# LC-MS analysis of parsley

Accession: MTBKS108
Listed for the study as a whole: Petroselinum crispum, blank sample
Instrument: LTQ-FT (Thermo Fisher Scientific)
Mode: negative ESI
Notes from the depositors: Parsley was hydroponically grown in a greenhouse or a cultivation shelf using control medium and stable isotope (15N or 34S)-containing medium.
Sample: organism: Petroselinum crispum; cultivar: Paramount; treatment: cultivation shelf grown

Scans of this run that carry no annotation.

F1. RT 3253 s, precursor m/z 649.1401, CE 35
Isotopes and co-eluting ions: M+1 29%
pic 272.3311 / 16
pic 337.2350 / 14
pic 473.4833 / 68
pic 474.2816 / 53
pic 503.2706 / 12
pic 505.5416 / 29
pic 532.2846 / 47
pic 534.1977 / 19
pic 545.2258 / 30
pic 560.3956 / 18
pic 569.6143 / 12
pic 578.6782 / 12
pic 588.3800 / 15
pic 605.3329 / 78
pic 606.3572 / 100
pic 613.9482 / 42
pic 631.7380 / 65
pic 632.5318 / 21

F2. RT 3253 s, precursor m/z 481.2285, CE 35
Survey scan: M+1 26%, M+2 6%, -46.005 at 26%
pic 163.0787 / 3
pic 257.2416 / 7
pic 275.1326 / 10
pic 317.2032 / 4
pic 335.1800 / 43
pic 419.1998 / 3
pic 420.4661 / 3
pic 435.3495 / 100
pic 437.3999 / 5
pic 438.2758 / 4
pic 462.3065 / 4

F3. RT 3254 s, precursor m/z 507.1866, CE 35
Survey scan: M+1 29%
pic 155.0223 / 17
pic 163.0541 / 77
pic 164.0327 / 9
pic 199.1515 / 100
pic 200.1543 / 12
pic 213.0915 / 5
pic 223.1604 / 4
pic 241.1610 / 39
pic 242.2094 / 10
pic 253.0389 / 10
pic 255.2155 / 4
pic 283.0744 / 42
pic 284.0502 / 7
pic 343.1703 / 80
pic 344.1422 / 15
pic 461.3690 / 6
pic 471.1616 / 10
pic 472.2771 / 7

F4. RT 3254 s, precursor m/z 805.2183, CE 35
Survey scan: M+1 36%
pic 760.6430 / 9
pic 761.3014 / 100

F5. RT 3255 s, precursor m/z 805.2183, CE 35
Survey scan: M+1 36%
pic 563.3221 / 3
pic 588.5930 / 5
pic 761.3005 / 100
pic 762.3721 / 66
pic 773.4316 / 4
pic 787.3050 / 4

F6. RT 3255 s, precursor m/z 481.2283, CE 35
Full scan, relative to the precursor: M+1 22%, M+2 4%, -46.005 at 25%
pic 162.8710 / 7
pic 275.1565 / 13
pic 317.1508 / 14
pic 335.1429 / 56
pic 345.3138 / 3
pic 349.2214 / 3
pic 395.2404 / 6
pic 435.3003 / 100
pic 437.1007 / 5
pic 438.2929 / 5

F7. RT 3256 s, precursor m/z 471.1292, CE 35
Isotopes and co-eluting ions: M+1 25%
pic 145.0817 / 3
pic 162.9877 / 65
pic 164.0276 / 7
pic 307.1520 / 100
pic 308.2288 / 17
pic 369.1614 / 20
pic 427.2307 / 49
pic 428.2079 / 13

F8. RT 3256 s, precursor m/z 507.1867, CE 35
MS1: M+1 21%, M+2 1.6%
pic 155.0743 / 16
pic 163.0272 / 93
pic 164.0177 / 9
pic 181.1523 / 4
pic 199.0574 / 100
pic 200.1372 / 15
pic 213.1310 / 6
pic 241.0637 / 42
pic 242.1163 / 6
pic 253.1574 / 15
pic 255.3120 / 5
pic 283.1331 / 57
pic 284.2081 / 8
pic 343.1848 / 96
pic 344.1777 / 20
pic 461.1912 / 4
pic 471.1310 / 8
pic 472.2137 / 5

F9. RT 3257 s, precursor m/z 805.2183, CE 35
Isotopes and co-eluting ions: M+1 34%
pic 745.3826 / 4
pic 761.2751 / 100
pic 762.3524 / 42
pic 787.8322 / 3

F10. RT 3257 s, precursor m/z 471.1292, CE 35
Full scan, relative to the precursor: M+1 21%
pic 144.9752 / 4
pic 162.9995 / 60
pic 164.0432 / 5
pic 307.1256 / 100
pic 308.1439 / 14
pic 325.1528 / 3
pic 369.1478 / 13
pic 427.2310 / 46
pic 428.2283 / 12

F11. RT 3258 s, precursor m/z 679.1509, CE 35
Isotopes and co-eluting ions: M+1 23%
pic 283.1085 / 4
pic 503.5345 / 11
pic 545.5817 / 5
pic 563.3336 / 10
pic 584.3624 / 5
pic 602.5999 / 4
pic 606.4899 / 6
pic 607.4014 / 57
pic 618.0499 / 14
pic 628.3210 / 26
pic 629.3959 / 5
pic 634.4883 / 20
pic 635.2821 / 100
pic 645.6805 / 5
pic 646.3818 / 86
pic 647.2780 / 16
pic 660.3348 / 93
pic 661.3060 / 20

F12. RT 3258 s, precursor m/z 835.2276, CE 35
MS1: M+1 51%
pic 270.1624 / 4
pic 563.1940 / 4
pic 587.2889 / 12
pic 588.3539 / 7
pic 589.4152 / 3
pic 606.3673 / 7
pic 635.5425 / 7
pic 659.3769 / 6
pic 671.6965 / 4
pic 717.3514 / 8
pic 774.2767 / 4
pic 790.2639 / 16
pic 791.3031 / 100
pic 792.4785 / 7
pic 803.4568 / 5
pic 816.3078 / 7
pic 817.2723 / 5

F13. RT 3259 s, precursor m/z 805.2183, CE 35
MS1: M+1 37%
pic 630.5339 / 3
pic 689.1945 / 4
pic 761.2953 / 4
pic 762.4740 / 37
pic 763.3922 / 100
pic 774.3602 / 6
pic 777.5182 / 3
pic 779.0674 / 4
pic 784.7675 / 3
pic 787.9635 / 3
pic 788.6035 / 8
pic 789.4089 / 11

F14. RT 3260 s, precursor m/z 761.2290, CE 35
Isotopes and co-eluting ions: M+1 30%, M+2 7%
pic 269.0752 / 22
pic 527.3481 / 4
pic 545.3030 / 7
pic 563.3259 / 5
pic 587.2345 / 93
pic 605.2767 / 22
pic 701.3231 / 38
pic 719.2838 / 100

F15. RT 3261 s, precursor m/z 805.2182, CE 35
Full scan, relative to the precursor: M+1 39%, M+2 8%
pic 563.3080 / 4
pic 631.4987 / 5
pic 645.0005 / 4
pic 716.6225 / 4
pic 761.5028 / 6
pic 762.2449 / 33
pic 763.3911 / 100
pic 789.3393 / 6

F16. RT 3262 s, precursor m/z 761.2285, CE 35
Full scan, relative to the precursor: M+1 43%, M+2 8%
pic 269.0859 / 20
pic 527.2690 / 4
pic 545.2219 / 6
pic 563.2321 / 4
pic 587.2284 / 85
pic 605.2493 / 20
pic 701.4016 / 37
pic 719.2858 / 100

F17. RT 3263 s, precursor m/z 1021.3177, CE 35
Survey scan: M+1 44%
pic 581.2396 / 89
pic 694.5532 / 85
pic 826.0120 / 25
pic 835.4601 / 58
pic 844.3148 / 33
pic 845.9177 / 84
pic 859.8005 / 52
pic 888.7179 / 35
pic 944.2651 / 31
pic 959.5798 / 100
pic 972.4382 / 39
pic 975.3616 / 90
pic 976.3975 / 32
pic 977.9878 / 37
pic 988.7307 / 76
pic 989.3318 / 89
pic 990.6213 / 32
pic 1003.6735 / 64

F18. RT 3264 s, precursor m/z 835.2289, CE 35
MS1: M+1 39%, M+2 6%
pic 790.4251 / 12
pic 791.2833 / 100

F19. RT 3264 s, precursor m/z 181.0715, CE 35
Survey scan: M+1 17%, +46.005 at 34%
pic 70.9672 / 4
pic 85.0184 / 4
pic 88.8883 / 27
pic 100.9810 / 34
pic 112.9460 / 12
pic 114.9581 / 4
pic 118.9371 / 32
pic 131.0009 / 16
pic 143.0295 / 12
pic 148.9060 / 10
pic 161.0605 / 7
pic 162.9618 / 100

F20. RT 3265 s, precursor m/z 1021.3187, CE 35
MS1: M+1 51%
pic 353.2068 / 94
pic 375.1770 / 25
pic 408.2626 / 26
pic 473.4127 / 24
pic 514.6625 / 19
pic 601.4089 / 14
pic 605.4459 / 15
pic 628.4858 / 17
pic 640.4389 / 19
pic 653.3359 / 97
pic 733.1615 / 31
pic 901.5583 / 26
pic 933.3679 / 20
pic 935.3253 / 51
pic 959.2683 / 14
pic 988.5576 / 100
pic 989.5026 / 91
pic 1002.3251 / 63

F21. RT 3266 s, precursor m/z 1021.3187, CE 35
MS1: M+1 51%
pic 402.0842 / 11
pic 428.3152 / 8
pic 618.1650 / 24
pic 620.1133 / 22
pic 626.3475 / 56
pic 711.8008 / 64
pic 712.8588 / 28
pic 764.8898 / 14
pic 845.4806 / 19
pic 859.8265 / 24
pic 891.1825 / 32
pic 902.4141 / 32
pic 960.4380 / 27
pic 967.2103 / 8
pic 989.3037 / 12
pic 991.9749 / 46
pic 1003.1885 / 27
pic 1004.5378 / 100

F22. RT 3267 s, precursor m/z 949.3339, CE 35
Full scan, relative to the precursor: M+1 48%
pic 284.1046 / 5
pic 299.1639 / 4
pic 433.2765 / 13
pic 621.3779 / 4
pic 631.2553 / 4
pic 905.3765 / 8
pic 906.8417 / 25
pic 907.5698 / 100
pic 933.4063 / 6

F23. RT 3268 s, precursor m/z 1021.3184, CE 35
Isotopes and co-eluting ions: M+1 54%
pic 590.3258 / 26
pic 600.4608 / 23
pic 621.4882 / 14
pic 661.4042 / 17
pic 723.9648 / 27
pic 828.7483 / 49
pic 845.4060 / 23
pic 868.0775 / 19
pic 934.6350 / 20
pic 944.2678 / 31
pic 959.5935 / 47
pic 969.7512 / 62
pic 975.9377 / 20
pic 977.1174 / 58
pic 978.7306 / 33
pic 979.4316 / 16
pic 990.5646 / 23
pic 1003.6089 / 100

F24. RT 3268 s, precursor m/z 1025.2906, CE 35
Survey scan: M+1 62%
pic 399.2984 / 5
pic 403.2283 / 4
pic 417.4008 / 6
pic 548.8257 / 4
pic 549.4567 / 4
pic 562.7939 / 3
pic 687.4141 / 26
pic 716.6344 / 6
pic 717.3861 / 7
pic 830.2935 / 5
pic 849.3964 / 100
pic 920.0730 / 5
pic 979.8623 / 4
pic 981.2664 / 16
pic 1000.0382 / 6

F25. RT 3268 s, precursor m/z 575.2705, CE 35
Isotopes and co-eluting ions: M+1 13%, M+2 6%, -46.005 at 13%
pic 275.3324 / 11
pic 285.0806 / 14
pic 297.3002 / 31
pic 299.1373 / 16
pic 370.9788 / 12
pic 387.4058 / 14
pic 391.2987 / 11
pic 421.4984 / 17
pic 461.2205 / 18
pic 495.5080 / 21
pic 513.2319 / 13
pic 521.1846 / 13
pic 529.0763 / 33
pic 530.0889 / 26
pic 531.0809 / 67
pic 533.2870 / 13
pic 555.5337 / 23
pic 557.2311 / 100

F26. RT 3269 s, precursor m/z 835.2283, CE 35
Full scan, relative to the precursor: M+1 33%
pic 791.2828 / 100
pic 792.2802 / 14

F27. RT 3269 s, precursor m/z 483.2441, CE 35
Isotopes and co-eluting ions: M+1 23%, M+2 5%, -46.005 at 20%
pic 437.3302 / 92
pic 438.2958 / 100

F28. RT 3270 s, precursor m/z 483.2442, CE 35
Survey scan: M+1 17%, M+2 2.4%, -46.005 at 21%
pic 437.2936 / 100

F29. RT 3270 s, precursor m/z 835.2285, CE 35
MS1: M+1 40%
pic 791.2551 / 100
pic 792.3342 / 16

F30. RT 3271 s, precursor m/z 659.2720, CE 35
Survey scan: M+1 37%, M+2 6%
pic 335.3221 / 3
pic 496.5362 / 4
pic 504.3521 / 8
pic 536.3356 / 100
pic 583.2941 / 10
pic 609.3047 / 11
pic 615.5231 / 12
pic 617.6187 / 3
pic 627.2834 / 33
pic 641.2525 / 18

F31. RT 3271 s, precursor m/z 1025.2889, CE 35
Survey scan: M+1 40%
pic 399.2830 / 5
pic 417.0981 / 7
pic 546.5765 / 10
pic 553.0693 / 9
pic 655.1929 / 15
pic 663.2650 / 5
pic 669.3860 / 8
pic 687.1344 / 20
pic 708.3535 / 6
pic 717.3909 / 7
pic 755.5681 / 6
pic 820.5287 / 5
pic 849.3744 / 100
pic 861.6078 / 6
pic 879.5651 / 6
pic 980.4196 / 8
pic 981.3600 / 47
pic 1007.5300 / 7

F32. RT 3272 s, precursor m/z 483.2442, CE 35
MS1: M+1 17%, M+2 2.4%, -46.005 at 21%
pic 437.3052 / 100
pic 438.3114 / 74

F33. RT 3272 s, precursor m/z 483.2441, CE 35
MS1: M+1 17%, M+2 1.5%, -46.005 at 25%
pic 437.3087 / 100

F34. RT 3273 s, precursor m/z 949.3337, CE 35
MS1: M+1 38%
pic 905.3652 / 100

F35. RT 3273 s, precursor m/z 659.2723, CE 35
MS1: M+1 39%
pic 504.3326 / 7
pic 536.2557 / 100
pic 583.2203 / 6
pic 609.3569 / 5
pic 615.3054 / 7
pic 627.3544 / 29
pic 629.4014 / 4
pic 641.2641 / 10

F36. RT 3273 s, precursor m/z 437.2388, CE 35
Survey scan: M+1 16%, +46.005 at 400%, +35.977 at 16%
pic 161.0305 / 15
pic 305.1860 / 100

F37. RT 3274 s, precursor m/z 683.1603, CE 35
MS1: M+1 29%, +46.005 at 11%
pic 209.0678 / 3
pic 271.0216 / 6
pic 299.2025 / 3
pic 300.1595 / 9
pic 315.1285 / 37
pic 329.1570 / 49
pic 339.2321 / 4
pic 353.1309 / 100
pic 367.1959 / 4
pic 477.2715 / 16
pic 491.1372 / 6
pic 545.2300 / 24

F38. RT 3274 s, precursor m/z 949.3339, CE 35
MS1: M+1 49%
pic 905.3394 / 100

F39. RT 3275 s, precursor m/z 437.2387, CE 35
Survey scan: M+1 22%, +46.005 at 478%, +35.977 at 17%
pic 161.0197 / 13
pic 305.1920 / 100

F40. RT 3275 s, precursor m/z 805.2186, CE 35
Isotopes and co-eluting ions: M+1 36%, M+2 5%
pic 762.2966 / 10
pic 763.3119 / 100

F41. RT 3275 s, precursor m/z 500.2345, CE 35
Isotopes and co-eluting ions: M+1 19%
pic 220.2306 / 7
pic 238.1059 / 6
pic 279.9767 / 7
pic 300.0288 / 27
pic 314.3617 / 6
pic 349.1490 / 10
pic 357.3328 / 7
pic 369.6590 / 11
pic 385.4328 / 8
pic 398.1838 / 7
pic 406.3943 / 9
pic 413.4747 / 7
pic 452.3239 / 8
pic 454.2169 / 10
pic 456.3016 / 50
pic 481.3382 / 93
pic 482.2795 / 100
pic 483.4778 / 9

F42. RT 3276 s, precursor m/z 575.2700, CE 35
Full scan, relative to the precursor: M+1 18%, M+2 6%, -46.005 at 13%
pic 237.2567 / 12
pic 284.1024 / 16
pic 293.1529 / 23
pic 296.8820 / 15
pic 299.1868 / 100
pic 300.2216 / 13
pic 391.3086 / 17
pic 399.3157 / 17
pic 402.1474 / 10
pic 417.2733 / 29
pic 467.1072 / 11
pic 489.2778 / 15
pic 515.3849 / 10
pic 531.2908 / 17
pic 543.5328 / 10
pic 547.7269 / 14
pic 556.5762 / 23
pic 557.2663 / 43

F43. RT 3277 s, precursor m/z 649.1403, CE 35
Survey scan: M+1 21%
pic 315.2510 / 6
pic 399.3353 / 6
pic 457.3779 / 9
pic 472.8598 / 5
pic 473.5109 / 100
pic 479.2661 / 6
pic 487.1570 / 5
pic 505.5553 / 9
pic 517.3922 / 7
pic 523.3723 / 6
pic 573.2325 / 9
pic 577.5197 / 5
pic 586.2643 / 9
pic 587.5242 / 13
pic 589.2060 / 9
pic 604.6179 / 19
pic 605.2763 / 48
pic 631.1448 / 47

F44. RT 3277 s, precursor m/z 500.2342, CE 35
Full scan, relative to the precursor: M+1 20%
pic 309.1056 / 15
pic 340.4067 / 12
pic 345.3073 / 24
pic 398.1903 / 13
pic 414.2864 / 10
pic 434.3626 / 14
pic 453.3423 / 100
pic 454.3036 / 74
pic 455.2766 / 15
pic 456.2612 / 42
pic 457.4791 / 31
pic 458.2738 / 22
pic 464.1826 / 44
pic 470.3231 / 16
pic 471.4937 / 12
pic 473.4456 / 19
pic 481.5853 / 72
pic 482.5504 / 39

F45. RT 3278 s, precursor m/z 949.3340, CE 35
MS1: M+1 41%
pic 277.2344 / 3
pic 317.0565 / 3
pic 587.1672 / 3
pic 743.5732 / 4
pic 905.3331 / 100
pic 906.4338 / 99
pic 931.6636 / 7
pic 932.2919 / 3
pic 933.0999 / 5

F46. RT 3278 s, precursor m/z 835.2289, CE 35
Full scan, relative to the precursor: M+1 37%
pic 791.5070 / 8
pic 792.2886 / 100
pic 793.2767 / 50

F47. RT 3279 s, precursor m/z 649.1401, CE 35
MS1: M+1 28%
pic 426.2078 / 6
pic 469.2520 / 8
pic 473.3152 / 100
pic 487.2155 / 6
pic 553.5695 / 6
pic 560.3366 / 5
pic 562.2337 / 14
pic 563.4493 / 12
pic 586.3002 / 9
pic 587.3254 / 9
pic 589.5047 / 11
pic 603.4407 / 26
pic 604.3801 / 15
pic 605.3096 / 74
pic 613.3121 / 8
pic 617.4069 / 13
pic 630.4105 / 23
pic 631.4567 / 79

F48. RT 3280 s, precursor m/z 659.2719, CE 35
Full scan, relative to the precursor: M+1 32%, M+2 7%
pic 505.3376 / 11
pic 536.4413 / 35
pic 537.2615 / 100
pic 566.2504 / 3
pic 584.3478 / 4
pic 598.4380 / 9
pic 610.2907 / 10
pic 616.1208 / 3
pic 628.2587 / 42
pic 630.3625 / 7
pic 642.3682 / 20

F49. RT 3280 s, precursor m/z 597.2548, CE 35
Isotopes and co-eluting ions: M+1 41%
pic 175.2174 / 3
pic 361.3410 / 3
pic 399.3854 / 4
pic 421.4354 / 5
pic 423.2899 / 4
pic 479.4746 / 4
pic 481.0505 / 4
pic 503.4095 / 3
pic 519.3845 / 17
pic 521.2465 / 5
pic 527.4630 / 7
pic 534.3253 / 4
pic 537.3338 / 11
pic 541.3762 / 100
pic 553.4590 / 8
pic 569.3502 / 7
pic 578.8286 / 11
pic 579.4332 / 94

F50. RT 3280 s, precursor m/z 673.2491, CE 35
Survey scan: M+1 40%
pic 597.3334 / 85
pic 629.4604 / 4
pic 641.2631 / 100

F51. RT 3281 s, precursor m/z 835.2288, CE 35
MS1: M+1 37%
pic 792.2676 / 100
pic 793.2805 / 48

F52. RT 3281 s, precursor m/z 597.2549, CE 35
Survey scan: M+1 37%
pic 357.3834 / 5
pic 421.4378 / 3
pic 441.4216 / 3
pic 451.2219 / 3
pic 479.2815 / 5
pic 481.0700 / 5
pic 501.2994 / 4
pic 519.3154 / 12
pic 522.8830 / 4
pic 527.2585 / 4
pic 541.3334 / 74
pic 579.3300 / 100

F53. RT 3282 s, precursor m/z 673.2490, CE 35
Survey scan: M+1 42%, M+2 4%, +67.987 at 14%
pic 597.3621 / 100
pic 629.4122 / 5
pic 641.2802 / 96

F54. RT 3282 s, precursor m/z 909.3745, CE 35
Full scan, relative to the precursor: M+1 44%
pic 471.3645 / 42
pic 538.3865 / 11
pic 545.1122 / 12
pic 561.3989 / 41
pic 573.5002 / 14
pic 600.2865 / 20
pic 675.3682 / 13
pic 778.7148 / 14
pic 805.6368 / 24
pic 823.1121 / 11
pic 847.5430 / 11
pic 849.5814 / 12
pic 863.3831 / 11
pic 865.3138 / 100
pic 879.2305 / 33
pic 884.3688 / 14
pic 885.9257 / 34
pic 891.2677 / 97

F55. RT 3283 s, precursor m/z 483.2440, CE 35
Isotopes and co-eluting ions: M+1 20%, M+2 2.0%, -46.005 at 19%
pic 437.3694 / 9
pic 438.2663 / 18
pic 439.3299 / 100
pic 449.3198 / 3

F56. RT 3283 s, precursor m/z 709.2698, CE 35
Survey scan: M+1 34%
pic 497.1386 / 3
pic 533.4741 / 7
pic 545.1845 / 6
pic 547.3696 / 4
pic 563.2358 / 11
pic 565.3541 / 7
pic 591.6278 / 4
pic 623.4873 / 3
pic 647.4852 / 4
pic 649.3658 / 12
pic 663.7140 / 5
pic 664.6252 / 5
pic 665.5932 / 7
pic 673.3760 / 26
pic 677.4372 / 5
pic 679.1418 / 5
pic 690.2407 / 5
pic 691.3290 / 100

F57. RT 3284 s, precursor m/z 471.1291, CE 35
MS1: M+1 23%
pic 145.0152 / 3
pic 163.0142 / 16
pic 307.1614 / 100
pic 325.1332 / 48
pic 427.2921 / 67

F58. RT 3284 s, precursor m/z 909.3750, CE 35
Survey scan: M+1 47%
pic 431.2101 / 13
pic 471.2391 / 18
pic 520.2242 / 14
pic 578.2967 / 14
pic 601.3666 / 13
pic 607.4359 / 12
pic 733.8480 / 16
pic 793.3334 / 12
pic 806.1144 / 23
pic 816.2066 / 18
pic 830.4783 / 15
pic 864.0280 / 44
pic 864.8749 / 44
pic 865.5621 / 32
pic 870.9229 / 22
pic 879.1505 / 100
pic 890.8978 / 31
pic 891.5534 / 89

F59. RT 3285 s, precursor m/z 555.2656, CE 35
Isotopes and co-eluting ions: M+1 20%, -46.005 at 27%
pic 185.1765 / 6
pic 187.1341 / 5
pic 202.8413 / 5
pic 211.0912 / 4
pic 270.0728 / 4
pic 301.2827 / 4
pic 360.8884 / 8
pic 375.6635 / 4
pic 391.1085 / 6
pic 443.1394 / 5
pic 452.7493 / 5
pic 463.1603 / 4
pic 465.2575 / 5
pic 493.3869 / 6
pic 509.2773 / 100
pic 511.3337 / 10
pic 537.3432 / 27
pic 546.2923 / 3

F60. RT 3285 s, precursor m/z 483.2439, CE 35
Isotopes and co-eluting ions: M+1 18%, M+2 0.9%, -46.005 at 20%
pic 437.2523 / 9
pic 438.4119 / 23
pic 439.3072 / 100
pic 441.2626 / 3
